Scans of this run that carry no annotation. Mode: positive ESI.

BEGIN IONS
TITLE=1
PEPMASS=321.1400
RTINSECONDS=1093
92.046 12
104.042 7
105.076 7
106.069 6
107.061 8
108.056 5
115.049 7
116.104 4
119.081 7
120.041 51
121.060 8
123.058 4
123.126 4
125.093 6
126.095 8
129.042 6
130.023 8
131.053 13
132.038 35
134.071 5
145.031 4
147.054 100
148.057 12
149.063 8
225.165 4
249.091 28
250.088 9
275.153 8
277.118 6
277.189 5
279.139 5
288.133 6
301.032 4
303.176 4
305.155 9
319.156 12
END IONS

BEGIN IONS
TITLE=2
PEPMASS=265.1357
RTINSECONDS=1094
58.979 8
91.049 19
94.070 7
100.005 8
103.043 6
104.028 8
105.059 9
106.060 6
108.042 5
109.078 10
115.045 12
119.050 6
120.057 7
121.050 13
121.118 7
124.038 8
126.032 10
127.035 10
128.045 8
129.056 7
130.023 17
132.081 6
134.059 12
137.045 6
140.046 24
141.089 8
143.077 7
147.085 7
154.972 6
159.105 6
161.054 9
170.058 7
175.086 6
182.092 8
263.136 11
265.136 100
END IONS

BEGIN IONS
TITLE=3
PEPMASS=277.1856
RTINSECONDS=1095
102.033 2
104.046 38
105.061 5
115.054 1
116.043 1
119.055 5
120.042 9
121.025 1
129.043 15
130.034 15
130.156 7
131.042 1
132.050 1
147.053 54
148.058 6
150.056 1
203.120 10
204.118 5
259.179 11
260.188 2
261.105 1
277.189 100
END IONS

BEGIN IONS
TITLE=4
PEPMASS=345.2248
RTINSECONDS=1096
120.040 3
144.081 4
158.097 3
172.112 7
266.072 3
267.061 3
272.147 7
287.145 4
288.162 5
289.167 5
290.173 3
299.152 5
300.160 10
301.163 5
313.167 7
314.175 12
315.184 100
316.188 25
329.197 47
330.206 19
331.198 4
END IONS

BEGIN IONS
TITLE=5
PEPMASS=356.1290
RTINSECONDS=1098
47.040 2
94.067 4
96.082 2
103.049 4
107.058 2
109.038 2
110.051 2
117.059 5
120.038 2
121.038 3
123.113 2
129.061 2
130.056 4
132.043 3
147.084 4
270.069 3
278.134 4
279.097 4
287.111 2
299.111 3
307.191 4
309.145 2
309.214 2
310.137 3
321.115 2
323.113 3
325.128 3
326.038 4
327.027 3
337.225 2
338.139 2
339.095 3
340.093 3
341.073 3
354.178 3
356.133 100
END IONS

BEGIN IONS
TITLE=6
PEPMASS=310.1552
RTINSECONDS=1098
91.046 5
94.061 4
100.995 4
103.052 10
105.065 10
108.072 4
109.068 2
115.054 3
116.055 4
117.061 4
119.077 5
121.079 6
122.075 2
128.047 4
129.050 3
130.069 5
135.084 3
136.102 3
136.964 3
144.076 3
145.099 4
154.065 4
155.055 4
267.104 2
275.076 4
276.197 2
277.152 2
281.099 3
291.199 5
292.150 13
293.093 23
294.102 9
295.168 3
296.097 3
308.215 21
310.159 100
END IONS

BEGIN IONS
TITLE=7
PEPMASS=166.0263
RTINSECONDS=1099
92.970 3
93.068 2
95.988 2
96.038 4
103.052 11
104.049 9
104.952 3
105.067 100
106.068 22
108.034 3
115.004 2
119.043 3
120.043 3
121.010 5
121.071 5
122.079 5
123.004 2
123.147 2
125.100 2
126.052 6
131.066 2
140.048 3
146.076 3
148.018 4
150.049 2
152.085 2
166.024 7
END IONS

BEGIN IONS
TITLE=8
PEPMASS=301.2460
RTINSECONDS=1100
86.057 4
91.047 7
96.043 6
98.091 57
99.095 6
102.091 4
103.036 5
105.039 4
106.057 4
108.052 4
114.097 5
116.107 18
117.067 5
118.061 5
129.070 4
130.064 22
131.081 8
132.068 4
133.113 4
137.100 5
140.057 7
163.084 4
217.189 4
265.063 4
267.155 8
268.977 4
269.086 34
270.106 12
272.153 4
273.093 4
283.104 4
283.239 100
284.235 16
285.257 5
288.093 4
299.171 7
END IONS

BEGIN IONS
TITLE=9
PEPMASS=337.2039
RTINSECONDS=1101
91.047 1
99.050 1
105.055 2
106.062 1
108.035 1
109.099 1
115.049 2
118.061 1
119.073 1
120.041 5
121.064 1
126.054 2
130.059 13
131.067 10
132.075 1
136.034 1
164.025 1
170.069 1
193.091 1
254.102 1
260.116 2
265.133 1
277.099 1
285.017 1
293.096 1
303.077 1
305.166 1
306.128 2
308.150 1
311.030 1
317.169 1
319.193 1
320.208 2
321.090 3
335.155 2
337.208 100
END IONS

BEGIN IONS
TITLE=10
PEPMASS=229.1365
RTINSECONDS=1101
94.056 4
95.055 8
96.060 2
103.048 4
107.048 100
108.056 10
109.075 5
113.034 5
115.049 3
116.053 3
121.073 64
122.080 75
123.088 38
124.094 3
135.090 3
140.047 47
141.055 7
167.061 3
185.081 3
229.134 6
END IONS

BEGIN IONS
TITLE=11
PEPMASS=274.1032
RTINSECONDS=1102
91.050 7
93.053 5
94.057 15
95.052 6
97.024 23
98.027 9
103.049 13
106.068 20
107.057 14
109.078 6
111.039 7
115.053 29
117.059 7
120.042 100
121.061 10
128.045 6
129.060 15
130.068 12
131.075 9
133.075 6
135.075 9
136.075 15
141.068 10
143.077 22
147.073 5
152.059 12
157.017 6
158.100 8
162.049 19
169.079 11
196.051 5
206.081 5
228.115 5
255.141 8
256.099 7
272.088 5
END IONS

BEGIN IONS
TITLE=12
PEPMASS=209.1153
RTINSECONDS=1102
91.046 59
92.968 38
94.031 42
95.056 76
97.029 34
98.039 53
103.054 39
105.056 39
106.060 84
107.073 56
108.066 76
109.007 72
109.068 51
111.039 53
114.041 72
114.082 66
115.056 100
117.056 72
120.085 54
121.056 53
122.081 36
128.071 78
130.052 62
131.076 38
132.045 40
133.047 38
135.088 94
137.065 36
138.122 76
140.065 56
142.051 35
149.007 34
154.071 33
183.148 62
192.049 43
195.938 40
END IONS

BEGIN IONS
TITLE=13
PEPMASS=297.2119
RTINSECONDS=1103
90.028 39
94.060 28
97.016 25
103.052 80
104.064 30
105.062 100
106.065 33
108.072 31
109.143 29
112.075 95
113.021 42
113.067 36
118.056 82
124.030 30
133.102 32
135.045 39
136.075 27
140.048 28
141.065 30
146.053 58
148.040 34
149.061 25
160.078 26
168.081 27
185.079 26
197.087 27
217.109 31
256.134 27
263.134 40
270.095 29
271.085 28
277.128 32
279.205 26
281.088 38
282.131 26
295.140 57
END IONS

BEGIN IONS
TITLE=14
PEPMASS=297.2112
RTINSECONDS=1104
91.046 48
93.064 55
94.055 43
95.062 25
96.036 19
102.078 21
103.057 33
105.066 19
107.071 53
110.056 18
111.076 43
112.066 33
113.072 57
119.067 24
120.062 30
125.086 21
130.062 28
134.099 23
135.049 25
142.065 18
143.063 18
148.035 18
167.116 23
173.960 22
178.084 18
180.123 23
223.083 23
252.229 19
255.108 20
260.066 24
278.079 29
279.194 100
280.131 62
281.088 20
282.101 41
295.155 39
END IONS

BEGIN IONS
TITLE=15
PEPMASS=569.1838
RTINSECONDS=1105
105.069 5
120.047 7
130.063 6
267.136 5
284.118 8
285.107 5
294.058 6
295.131 8
296.088 77
297.106 10
297.191 7
298.164 6
299.115 7
303.134 5
318.111 5
323.113 7
331.161 7
334.150 6
337.206 100
338.224 11
339.086 7
353.121 8
356.128 10
389.148 6
443.112 6
473.313 9
491.193 5
492.188 9
505.197 6
538.196 8
539.272 5
548.176 7
550.231 5
566.231 6
567.164 10
567.310 12
END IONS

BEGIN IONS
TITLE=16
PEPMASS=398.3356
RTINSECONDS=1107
98.093 100
99.097 6
105.065 5
107.081 6
126.128 8
133.102 5
382.311 12
383.311 7
396.325 70
END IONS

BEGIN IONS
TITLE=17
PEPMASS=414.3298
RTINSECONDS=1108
93.061 1
98.092 13
99.099 1
107.087 1
130.059 1
382.309 4
383.313 1
397.330 1
398.316 1
412.316 2
414.335 100
END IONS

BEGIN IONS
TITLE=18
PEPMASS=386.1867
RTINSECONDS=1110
103.052 5
105.066 4
121.945 3
136.975 31
147.083 3
154.993 9
157.972 3
168.110 3
172.998 25
248.979 8
251.123 6
262.151 4
266.974 25
267.101 5
282.114 3
286.144 9
289.060 4
289.996 3
299.120 3
306.160 4
308.974 100
310.202 3
310.983 9
311.147 4
324.119 3
326.982 27
327.189 3
340.139 3
341.172 6
344.099 4
349.998 3
355.075 3
356.189 4
368.194 6
369.194 4
384.236 16
END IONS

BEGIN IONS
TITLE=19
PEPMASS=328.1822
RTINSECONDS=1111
91.049 52
93.064 34
94.058 36
95.074 43
105.039 35
105.067 42
107.081 90
110.054 70
114.032 30
116.067 28
120.042 100
121.062 69
122.027 37
122.082 33
130.069 29
133.096 59
136.086 31
154.061 33
206.124 36
258.100 47
265.126 72
268.069 31
271.152 31
276.149 30
280.146 34
283.058 54
285.108 34
286.140 32
294.097 33
297.204 33
299.142 29
309.125 44
310.103 73
311.079 63
312.097 61
326.181 64
END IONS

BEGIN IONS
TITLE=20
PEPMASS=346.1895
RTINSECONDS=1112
91.049 29
103.044 32
105.068 37
107.072 34
113.030 24
117.060 17
118.062 28
120.038 100
121.058 17
130.066 21
134.093 31
143.083 27
147.093 18
154.069 17
255.146 19
266.116 22
268.164 41
269.171 30
279.204 19
286.061 25
287.137 35
299.145 34
300.167 18
301.114 24
301.220 20
311.109 17
313.174 18
314.167 21
315.184 88
317.067 18
327.139 24
328.179 29
329.024 17
329.202 75
330.191 34
344.174 53
END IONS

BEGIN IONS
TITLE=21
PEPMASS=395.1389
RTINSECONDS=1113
98.092 61
102.054 2
106.027 2
107.081 3
108.043 32
109.097 4
124.035 3
126.055 19
131.075 3
136.038 100
137.041 8
146.022 6
154.051 9
159.114 2
164.033 18
265.081 25
349.139 7
377.133 8
380.314 2
382.309 8
393.232 3
395.138 9
END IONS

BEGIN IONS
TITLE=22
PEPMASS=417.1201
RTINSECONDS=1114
98.098 3
105.051 1
107.050 1
109.095 2
120.039 3
143.071 2
146.118 1
148.066 1
156.078 1
181.046 2
186.011 4
254.098 2
255.078 1
257.223 4
287.064 3
312.123 1
337.216 1
338.111 1
339.148 1
340.113 1
344.654 1
360.154 1
374.156 1
379.398 1
383.126 1
387.171 1
389.136 5
397.144 1
397.344 4
398.336 1
399.167 1
401.115 1
414.317 2
415.115 1
415.344 13
417.125 100
END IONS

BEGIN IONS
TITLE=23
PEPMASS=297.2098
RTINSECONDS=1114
94.059 23
95.046 32
102.027 30
103.049 77
107.056 26
108.045 33
110.054 25
112.072 100
113.078 25
116.039 27
120.050 25
124.073 22
127.139 24
128.048 22
130.061 29
131.044 36
135.049 61
137.073 29
139.040 33
152.070 22
168.077 26
195.150 32
196.129 28
211.157 26
265.096 28
277.088 33
278.101 47
279.105 53
279.210 39
280.122 30
281.113 28
282.154 22
283.077 26
286.021 27
287.105 31
295.145 48
END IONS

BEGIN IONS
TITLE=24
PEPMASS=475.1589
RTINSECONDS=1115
103.046 10
105.066 15
106.082 12
115.052 10
118.059 14
120.039 100
121.044 21
122.067 10
130.072 11
257.138 9
261.070 8
287.061 14
298.128 23
310.148 8
312.141 86
313.153 8
315.171 12
319.110 8
321.054 8
336.087 8
337.210 9
340.118 10
346.130 10
370.050 9
377.141 10
396.159 8
398.338 33
399.110 9
399.352 8
401.162 11
429.179 12
447.199 9
457.147 13
458.237 8
472.342 12
473.189 41
END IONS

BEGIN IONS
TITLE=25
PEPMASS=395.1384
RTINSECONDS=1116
98.092 21
108.042 32
109.045 3
126.054 15
136.038 100
137.040 8
146.022 5
154.050 9
164.034 15
237.088 2
265.080 19
266.081 3
349.137 5
377.130 6
382.312 2
END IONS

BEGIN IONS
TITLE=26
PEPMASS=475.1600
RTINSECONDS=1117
94.067 5
98.090 6
105.068 6
111.078 6
120.040 85
132.046 6
136.040 7
259.101 7
264.122 6
265.110 5
268.054 10
277.108 6
285.111 6
287.069 23
298.149 11
310.130 6
312.140 100
313.145 16
315.180 8
331.213 10
339.119 6
377.218 5
398.336 48
399.354 7
422.220 5
428.286 5
438.226 5
442.168 8
444.153 6
447.175 15
458.204 6
460.130 7
472.326 9
472.770 6
473.167 51
473.316 17
END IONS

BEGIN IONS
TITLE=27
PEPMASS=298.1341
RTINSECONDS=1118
91.047 49
100.069 38
100.995 35
102.081 33
103.054 91
104.053 84
105.065 100
107.054 93
109.091 40
112.094 34
114.085 32
116.047 31
120.077 33
122.068 33
123.088 57
129.051 37
130.067 79
132.038 45
137.085 31
143.082 34
146.068 31
149.094 42
168.076 34
169.073 40
183.062 36
206.085 31
220.129 52
225.129 32
251.095 31
254.111 44
265.086 33
279.054 30
279.210 74
280.120 71
280.210 34
296.089 57
END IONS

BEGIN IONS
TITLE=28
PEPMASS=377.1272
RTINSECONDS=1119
92.047 8
107.052 16
109.057 21
117.071 18
118.062 11
120.041 100
122.096 8
125.039 14
130.061 9
131.073 10
136.031 11
146.070 16
147.104 9
148.088 10
150.052 9
179.103 9
275.098 11
297.065 8
298.121 10
299.118 31
300.151 13
301.149 10
311.131 12
315.149 10
316.176 10
319.172 9
329.126 16
332.085 8
340.191 13
341.125 9
344.167 9
347.152 39
351.125 9
357.106 8
359.180 13
375.219 59
END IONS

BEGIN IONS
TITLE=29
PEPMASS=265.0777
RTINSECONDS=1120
92.059 17
97.009 15
103.048 21
104.032 27
105.063 28
106.071 17
106.983 15
107.053 33
108.066 33
109.064 30
110.991 100
117.070 15
118.066 28
120.044 33
123.092 17
125.071 16
126.041 35
127.044 17
130.066 17
133.086 24
137.064 23
142.068 29
145.070 32
146.080 32
149.092 18
150.131 14
157.071 17
158.069 14
168.077 13
170.056 20
174.066 17
221.104 28
257.156 62
257.767 30
263.093 33
END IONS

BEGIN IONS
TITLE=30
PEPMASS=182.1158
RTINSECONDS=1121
91.053 21
93.064 22
94.032 6
96.076 11
102.995 16
103.048 8
104.054 9
105.084 3
107.052 11
108.078 8
113.055 7
115.039 7
121.065 100
122.063 23
123.036 9
127.033 5
129.071 9
137.059 10
138.967 4
139.079 17
140.078 5
146.084 6
147.105 10
163.124 6
167.064 6
END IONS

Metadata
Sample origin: Streptomyces
Mass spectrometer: GCT
Study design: Streptomyces isolates were obtained from marine sponges around an island and profiled by mass spectrometry. The runs are four different isolates without replicates or a designed comparison.
Setting: marine sponge-associated
Material: bacterial culture isolated from marine sponge
Data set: Streptomyces from around Sabang island
